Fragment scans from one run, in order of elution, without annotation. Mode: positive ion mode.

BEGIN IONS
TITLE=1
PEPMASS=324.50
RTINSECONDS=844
319.230 100
318.282 56
317.242 34
317.115 48
315.193 33
312.323 33
307.184 42
301.218 74
283.191 69
240.230 53
185.084 77
163.148 43
159.120 43
153.083 36
149.134 38
147.116 33
147.083 52
145.101 35
129.017 39
121.099 34
114.892 41
112.895 51
END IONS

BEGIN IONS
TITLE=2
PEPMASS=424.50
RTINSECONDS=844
419.230 23
415.313 23
415.189 19
414.293 45
413.282 26
412.284 48
409.172 60
407.281 83
407.173 23
405.275 21
389.270 33
374.275 29
373.272 92
371.255 27
356.265 30
355.264 100
354.252 22
353.247 66
343.265 25
337.246 33
335.246 19
112.894 24
END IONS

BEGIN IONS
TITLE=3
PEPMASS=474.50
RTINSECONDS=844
471.291 22
470.284 50
466.324 23
465.341 25
464.304 20
455.210 27
447.126 21
446.126 21
445.124 53
430.276 45
430.087 27
429.264 100
429.095 29
413.291 16
412.287 49
369.124 25
342.022 21
341.019 61
221.084 17
207.036 20
147.065 24
112.895 15
END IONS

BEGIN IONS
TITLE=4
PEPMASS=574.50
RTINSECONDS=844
572.478 33
572.291 64
571.377 72
569.293 84
567.311 74
566.317 39
565.308 100
564.351 33
563.339 47
562.338 88
560.346 37
559.319 39
556.346 51
555.204 32
552.312 40
551.341 40
551.247 67
545.326 40
470.270 33
320.716 31
223.078 32
112.895 37
END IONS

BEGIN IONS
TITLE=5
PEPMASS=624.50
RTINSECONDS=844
620.403 10
620.257 7
617.268 14
616.349 8
615.189 10
613.334 13
613.185 25
612.182 66
611.181 82
610.182 100
609.323 21
607.312 8
607.204 10
606.185 8
415.042 7
369.118 6
357.068 15
356.066 22
355.070 74
281.050 12
266.994 7
221.081 16
END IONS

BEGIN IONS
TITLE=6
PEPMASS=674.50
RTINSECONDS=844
671.223 74
668.317 35
667.323 27
666.431 33
664.341 42
662.382 50
659.247 27
658.309 48
657.367 77
657.252 56
656.378 42
655.220 34
654.397 54
653.362 79
651.356 29
606.599 29
430.097 42
429.095 100
356.071 33
355.067 74
341.022 40
221.085 43
END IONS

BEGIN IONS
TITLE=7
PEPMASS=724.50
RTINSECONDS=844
722.386 17
721.342 56
720.529 20
718.492 18
717.491 30
715.344 17
714.411 20
712.340 17
708.467 27
707.353 40
706.454 26
706.128 35
704.592 52
703.586 100
702.383 20
702.271 20
701.392 28
700.389 40
683.450 23
500.097 25
336.692 23
184.074 55
END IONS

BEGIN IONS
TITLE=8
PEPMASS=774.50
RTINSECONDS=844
772.466 28
771.468 40
771.418 28
770.473 32
769.485 32
768.371 28
767.363 30
766.385 67
765.362 90
763.918 32
763.392 44
761.597 32
760.599 32
760.217 76
759.220 76
758.544 30
758.447 28
758.224 100
751.410 44
375.186 31
281.056 43
112.896 32
END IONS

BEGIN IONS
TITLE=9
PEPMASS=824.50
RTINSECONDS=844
822.388 31
821.438 26
819.439 27
818.454 26
815.409 28
814.486 27
811.400 24
810.584 26
810.381 54
809.395 91
808.233 25
807.942 25
806.575 28
806.513 34
806.303 26
804.434 41
803.297 43
800.400 38
737.342 24
690.391 36
431.277 49
429.259 100
END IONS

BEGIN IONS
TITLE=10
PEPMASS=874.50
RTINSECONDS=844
870.354 39
867.520 35
867.391 47
861.552 30
861.436 39
859.730 35
859.492 54
856.525 48
856.378 29
856.168 43
855.431 48
855.308 33
854.941 29
854.437 100
853.445 91
853.265 29
847.431 29
776.344 37
720.410 44
710.461 35
699.404 30
447.259 35
END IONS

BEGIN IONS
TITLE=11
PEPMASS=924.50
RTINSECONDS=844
922.052 52
921.443 100
920.478 63
920.347 91
918.535 42
918.039 66
917.484 74
916.482 41
916.158 61
913.881 41
912.704 61
912.421 44
910.607 72
905.503 78
904.555 47
903.693 43
903.515 56
897.869 43
856.515 50
690.367 42
657.247 42
416.219 46
END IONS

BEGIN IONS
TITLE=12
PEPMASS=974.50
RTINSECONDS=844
972.017 72
971.949 54
971.537 68
970.892 58
970.770 54
970.431 54
970.153 96
970.062 61
969.884 54
968.235 69
964.171 58
960.367 54
958.138 95
954.294 54
953.522 51
953.380 68
953.162 54
933.887 60
916.944 100
794.351 55
702.360 70
416.214 92
END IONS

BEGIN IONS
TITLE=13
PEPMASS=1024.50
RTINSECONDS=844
1018.425 100
1015.554 57
1014.384 50
1013.678 54
1013.337 54
1012.882 54
1012.312 71
1011.066 65
1010.560 68
1010.158 64
1008.578 50
1008.115 50
1006.424 64
1006.259 68
1004.817 78
1002.424 54
972.453 70
872.296 53
657.224 63
416.224 81
366.139 56
204.091 52
END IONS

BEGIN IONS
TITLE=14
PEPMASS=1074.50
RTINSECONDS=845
1071.673 59
1071.329 87
1070.913 90
1068.597 97
1064.667 90
1064.320 73
1063.869 83
1062.370 96
1060.558 62
1060.169 62
1059.541 62
1058.974 62
1058.195 69
1056.601 69
1053.552 100
1053.386 62
1052.498 62
1051.377 62
1048.488 65
1044.979 62
657.232 95
366.136 82
END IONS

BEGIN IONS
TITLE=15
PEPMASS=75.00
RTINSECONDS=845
73.062 4
72.079 9
72.041 2
70.064 4
69.043 13
68.991 2
67.047 6
65.038 4
61.039 8
60.078 3
60.041 3
59.048 100
57.028 7
56.049 4
55.053 3
53.038 2
53.000 12
51.021 3
END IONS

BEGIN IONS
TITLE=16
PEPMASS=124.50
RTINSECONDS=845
122.096 8
121.031 7
119.088 11
118.086 100
115.053 9
114.090 9
109.016 6
108.077 7
100.075 5
93.058 7
91.056 8
84.958 5
80.050 5
78.042 6
73.065 16
72.081 13
65.039 19
60.044 6
59.073 13
59.049 20
58.066 67
55.053 9
END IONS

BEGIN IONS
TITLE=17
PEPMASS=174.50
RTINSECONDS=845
170.096 18
167.109 11
162.120 9
159.157 12
158.154 100
158.096 25
149.023 40
135.045 22
133.072 10
130.071 14
121.084 9
117.064 7
112.896 7
107.049 8
105.073 7
102.089 16
93.067 11
91.056 7
84.957 7
77.039 8
73.064 10
57.070 8
END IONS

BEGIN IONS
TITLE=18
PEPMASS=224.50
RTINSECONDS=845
220.180 19
219.175 23
219.049 33
214.090 29
211.169 21
208.169 21
205.158 79
193.158 28
177.127 26
175.149 31
165.055 24
159.067 24
158.029 28
149.024 100
143.117 24
141.001 46
112.895 20
109.100 22
95.083 28
91.053 23
77.038 35
55.053 25
END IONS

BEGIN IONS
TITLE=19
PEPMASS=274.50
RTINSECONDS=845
270.283 2
269.216 2
266.153 5
265.197 2
258.111 2
257.268 3
256.306 6
256.265 10
254.210 7
240.231 2
239.157 2
236.200 2
205.086 5
201.047 7
150.027 10
149.129 2
149.023 100
121.028 5
106.084 2
88.075 4
70.064 2
57.070 5
END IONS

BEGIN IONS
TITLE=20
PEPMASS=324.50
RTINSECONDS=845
321.134 57
319.224 76
318.278 52
315.194 78
314.335 42
310.175 71
305.158 51
302.224 52
301.214 100
301.141 36
300.323 33
291.196 49
283.197 79
269.182 32
240.227 32
223.158 31
209.129 33
185.077 51
163.145 54
147.079 80
145.099 34
112.896 33
END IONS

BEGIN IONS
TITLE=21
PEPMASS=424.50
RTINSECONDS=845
419.228 8
417.234 10
415.312 11
414.303 19
413.279 10
412.288 17
409.292 9
409.179 13
407.282 21
391.288 11
390.274 10
389.274 26
374.278 24
373.277 83
371.258 14
356.267 31
355.265 100
354.255 10
353.251 27
337.260 8
335.239 9
213.166 9
END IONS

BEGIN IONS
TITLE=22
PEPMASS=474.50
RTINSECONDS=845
470.284 31
465.343 24
459.333 31
459.172 24
454.268 59
451.213 28
450.253 33
446.123 51
445.124 67
431.101 27
430.284 34
429.264 88
429.085 84
412.292 58
369.127 39
343.021 40
342.023 34
341.018 100
281.055 40
221.084 41
207.031 32
147.068 44
END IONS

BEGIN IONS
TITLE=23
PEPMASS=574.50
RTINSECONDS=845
571.353 40
571.196 50
568.359 40
567.255 52
566.317 82
565.297 100
564.318 77
563.210 40
561.270 87
560.297 92
559.359 57
559.102 45
557.090 40
555.260 76
554.314 40
553.218 45
552.312 47
551.273 62
470.263 77
462.238 40
171.135 58
112.893 65
END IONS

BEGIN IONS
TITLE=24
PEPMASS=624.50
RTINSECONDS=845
619.397 10
619.123 11
617.355 11
614.184 11
613.315 16
613.214 11
613.182 17
612.190 53
611.183 64
610.349 14
610.188 88
609.325 29
606.218 24
506.548 11
400.985 11
357.068 21
356.072 37
355.070 100
281.051 18
266.997 16
262.764 11
221.084 30
END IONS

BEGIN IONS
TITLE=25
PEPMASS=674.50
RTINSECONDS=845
671.256 38
670.289 33
669.333 40
667.353 36
665.392 28
663.411 27
660.387 33
659.232 41
658.385 52
658.291 36
657.341 38
657.232 34
655.365 35
653.344 100
652.442 30
651.397 28
472.575 27
431.312 30
430.092 47
429.104 57
355.074 35
341.020 57
END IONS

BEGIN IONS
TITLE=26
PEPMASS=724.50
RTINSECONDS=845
721.353 25
720.470 34
717.401 16
716.076 20
715.426 18
715.309 16
714.378 14
713.464 16
713.316 14
712.347 16
708.374 15
706.354 27
705.583 18
705.249 20
704.575 48
704.394 20
703.577 100
701.368 34
626.529 26
619.083 19
468.574 18
184.073 47
END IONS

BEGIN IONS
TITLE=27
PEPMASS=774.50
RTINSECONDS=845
772.430 39
769.402 39
768.480 69
768.355 63
766.387 56
765.365 100
763.366 52
762.423 60
761.209 69
760.213 67
759.339 69
759.216 67
758.382 45
758.223 99
754.473 64
752.453 45
751.365 60
447.246 51
431.272 54
391.227 43
375.208 47
355.068 41
END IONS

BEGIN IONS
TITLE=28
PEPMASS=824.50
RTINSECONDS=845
821.460 14
820.336 12
818.580 42
817.585 79
817.339 14
813.756 16
813.445 22
810.403 25
810.245 16
809.390 42
808.570 14
806.445 16
804.278 20
803.275 16
801.405 16
432.277 32
431.273 100
430.266 34
429.254 45
374.267 16
373.274 45
355.260 17
END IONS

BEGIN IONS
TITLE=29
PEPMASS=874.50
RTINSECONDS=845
867.466 19
866.865 17
866.770 9
862.293 9
861.365 10
860.660 9
859.414 10
858.847 10
858.551 10
858.208 27
857.990 17
857.557 28
856.543 46
855.535 53
854.408 20
853.414 26
782.416 11
702.399 12
449.254 13
448.258 33
447.250 100
445.235 24
END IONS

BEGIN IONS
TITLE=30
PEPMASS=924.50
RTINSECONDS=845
922.049 50
920.556 44
917.537 44
916.302 44
914.606 55
913.503 57
913.265 68
912.223 52
910.658 43
909.230 43
908.410 52
907.235 41
905.463 83
904.544 100
903.455 52
903.000 56
778.904 49
770.328 40
750.374 44
746.404 39
692.390 40
503.266 49
END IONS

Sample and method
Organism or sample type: Homo sapiens
Mass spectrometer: TripleTOF 5600+
Study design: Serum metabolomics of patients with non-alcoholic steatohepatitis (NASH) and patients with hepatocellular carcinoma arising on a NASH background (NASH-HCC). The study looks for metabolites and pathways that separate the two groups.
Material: serum
Clinical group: NASH without carcinoma
Method: SWATH positive mode
Project: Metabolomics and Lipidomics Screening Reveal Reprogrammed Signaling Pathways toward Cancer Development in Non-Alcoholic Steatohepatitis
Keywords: NASH, HCC, Cancer, Metabolomics
